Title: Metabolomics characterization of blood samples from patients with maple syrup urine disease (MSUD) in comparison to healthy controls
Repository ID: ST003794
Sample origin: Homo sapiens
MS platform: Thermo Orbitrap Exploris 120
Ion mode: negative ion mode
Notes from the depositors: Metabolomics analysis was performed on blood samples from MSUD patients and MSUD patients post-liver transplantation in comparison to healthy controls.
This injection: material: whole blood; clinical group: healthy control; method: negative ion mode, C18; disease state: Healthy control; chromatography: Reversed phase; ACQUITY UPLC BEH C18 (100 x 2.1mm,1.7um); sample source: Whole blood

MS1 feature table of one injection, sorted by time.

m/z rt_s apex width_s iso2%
376.9635 35 1.2e5 5 -
242.0518 35 9.0e4 2 -
80.0016 35 8.8e4 99 -
208.9858 35 7.0e4 2 -
308.0724 35 6.5e4 4 -
298.7568 35 6.4e4 3 -
344.8484 35 5.7e4 3 -
310.1508 36 2.2e5 3 -
295.0843 36 1.2e5 4 -
129.0191 36 1.0e5 2 -
172.0018 36 7.3e4 6 -
206.0169 36 6.3e4 4 -
173.9626 36 5.6e4 2 -
89.0255 36 5.7e5 1 -
204.0199 36 2.0e5 3 -
89.0266 36 1.4e5 4 -
190.0430 36 6.7e4 3 -
370.9864 36 6.6e4 2 -
346.8461 36 6.0e4 3 -
228.0644 36 5.3e5 3 -
212.0904 36 4.8e5 3 -
113.0244 36 2.9e5 4 -
188.0456 36 2.6e5 5 -
270.9161 36 7.3e4 4 -
214.9240 36 7.0e4 2 -
171.9469 37 4.6e5 5 -
115.0401 37 2.4e5 5 -
392.9374 37 1.0e5 6 -
295.1035 37 8.0e4 2 -
269.0798 37 5.3e4 1 -
166.9937 37 1.7e5 25 -
78.9590 37 1.2e5 2 -
186.8869 37 8.9e4 5 -
278.9865 37 8.4e4 4 -
310.9344 37 6.3e4 3 -
74.9619 37 7.2e4 3 -
205.9631 37 5.9e4 3 -
99.0064 37 2.6e5 7 -
213.9263 37 1.1e5 3 -
352.9191 37 7.7e4 5 -
415.9538 37 7.0e4 3 -
189.8818 37 6.6e4 2 -
276.0773 38 3.7e5 6 -
212.9270 38 1.2e5 4 -
278.9291 38 7.4e4 3 -
414.9559 38 5.9e4 4 -
319.9351 38 5.7e4 4 -
129.0191 38 5.1e4 1 -
332.9530 38 1.3e5 5 -
211.9292 38 3.2e5 3 -
317.9768 38 2.3e5 3 -
366.1089 38 2.0e5 4 71
318.9744 38 7.9e4 3 -
187.8847 38 7.7e4 3 -
210.9313 39 2.7e5 5 -
431.9277 39 6.8e4 3 -
212.9286 39 5.8e4 2 -
228.9936 39 5.5e4 1 -
164.0716 39 1.7e5 1 -
98.9668 39 7.7e4 1 -
114.9803 39 5.6e4 2 -
264.0280 39 5.3e4 1 -
187.0976 39 2.5e5 1 -
174.9547 39 1.9e5 2 -
333.9508 39 1.6e5 4 -
117.9287 39 1.3e5 5 -
316.9789 39 1.3e5 4 -
143.0714 39 1.2e5 3 -
157.9010 39 7.3e4 1 -
420.1448 39 7.0e4 1 -
141.0140 39 5.4e4 1 -
138.0561 40 4.0e5 2 -
135.8948 40 2.3e5 2 -
373.2093 40 1.6e5 2 -
132.9002 40 1.3e5 4 -
181.0506 40 9.7e4 2 -
137.8919 40 9.3e4 4 -
182.0459 40 6.7e4 3 -
617.7373 40 5.3e4 1 -
136.8917 40 6.0e5 2 -
173.9867 40 4.4e5 2 -
278.9814 40 1.4e5 1 -
124.0404 40 5.2e4 2 -
225.1245 40 3.5e5 46 -
115.0401 40 2.3e5 2 -
281.9712 40 1.0e5 2 -
234.9568 40 6.8e4 1 -
418.1290 40 6.1e4 2 -
159.9392 41 4.7e5 27 -
190.0544 41 4.6e5 2 6
164.0717 41 4.2e5 2 -
127.0014 41 3.3e5 1 -
161.9356 41 1.9e5 15 -
307.0473 41 1.4e5 3 -
289.9797 41 1.0e5 2 -
194.9058 41 9.8e4 1 -
162.9339 41 5.5e4 12 -
238.9128 41 2.5e5 8 -
306.0495 41 7.8e4 2 -
359.1249 41 7.8e4 2 -
237.9164 41 7.3e4 8 -
160.9389 41 6.9e4 2 -
114.9341 41 2.0e5 2 -
118.9269 41 1.2e5 2 -
200.8589 41 9.2e4 4 -
142.9249 41 6.9e4 13 -
127.0013 41 2.8e5 4 -
93.0206 41 2.1e5 1 -
187.0099 42 3.3e5 7 -
78.9189 42 6.8e5 5 -
117.9287 42 4.7e5 5 -
176.9501 43 1.2e5 10 -
93.0206 44 1.9e5 1 -
220.9602 44 3.2e5 5 -
218.8520 44 5.1e4 21 -
160.9390 44 6.7e4 4 -
78.9189 45 7.0e5 3 -
217.8539 45 1.8e5 30 -
164.0717 45 3.0e5 3 -
136.8918 45 2.8e5 1 -
214.8594 45 8.6e4 28 -
126.9647 45 7.5e5 2 -
220.9602 45 3.3e5 3 -
147.9589 45 1.4e5 17 -
93.0207 46 2.3e5 4 -
114.9343 46 1.8e5 2 -
164.0717 46 2.8e5 3 -
136.8917 46 2.2e5 1 -
158.9397 47 4.9e5 1 -
160.9390 47 6.5e4 5 -
134.8949 47 5.8e5 1 -
136.8918 47 2.0e5 2 -
89.0244 47 5.1e5 10 -
203.0822 48 4.5e5 31 -
117.9287 48 4.1e5 5 -
141.0170 48 7.3e5 3 -
156.9909 48 2.8e5 4 -
136.8917 48 2.0e5 2 -
121.0301 48 5.3e4 2 -
160.0380 48 2.1e5 1 -
66.0098 48 1.7e5 4 -
78.9189 49 6.9e5 3 -
144.9235 49 6.3e4 5 -
127.0013 49 2.4e5 6 -
130.9442 49 1.0e5 8 -
121.0156 50 1.1e5 4 -
135.0430 50 1.3e5 1 -
80.9168 50 7.1e5 5 -
93.0207 51 2.3e5 8 -
164.0717 51 2.0e5 3 -
66.0098 51 1.9e5 4 -
100.9336 51 2.9e5 10 -
127.0013 52 2.3e5 3 -
114.9341 52 1.7e5 1 -
141.0170 53 6.9e5 3 -
187.0099 53 1.4e5 6 -
114.9341 53 1.7e5 5 -
160.9389 53 5.1e4 3 -
78.9189 54 6.7e5 1 -
235.9800 54 5.9e4 15 -
100.9336 54 3.1e5 3 -
121.0156 54 1.0e5 1 -
141.0169 55 7.1e5 3 -
134.8949 55 3.7e5 2 -
66.0098 55 1.7e5 5 -
176.9501 55 1.3e5 13 -
160.9387 55 5.3e4 3 -
180.0666 55 3.2e5 2 -
135.0431 55 1.2e5 1 -
135.0312 55 1.0e5 2 -
207.9424 55 7.4e4 24 -
78.9189 56 6.8e5 5 -
164.0717 56 1.9e5 4 -
130.9442 56 7.0e4 9 -
166.9937 56 1.3e5 8 -
158.9391 57 6.6e5 25 -
164.0717 57 1.9e5 2 -
160.0377 57 2.0e5 3 -
161.0217 57 9.9e4 4 -
89.0244 58 4.8e5 5 -
141.0169 58 6.8e5 3 -
117.9287 59 3.6e5 6 -
160.0377 59 2.0e5 1 -
135.0313 59 6.0e4 3 -
121.0156 59 1.2e5 14 -
121.0295 59 6.3e4 5 -
141.0170 60 7.3e5 4 -
161.0456 60 1.2e5 17 -
100.9336 60 2.8e5 2 -
202.9874 60 8.1e4 11 -
176.9703 61 1.5e5 24 -
128.9605 61 5.1e4 65 -
216.8538 61 5.5e5 14 -
93.0207 62 2.3e5 2 -
130.0874 62 3.1e5 6 -
100.9336 62 2.8e5 2 -
112.0153 62 8.2e4 38 -
187.0099 62 9.3e4 9 -
89.0244 63 4.2e5 1 -
164.0717 63 2.0e5 5 -
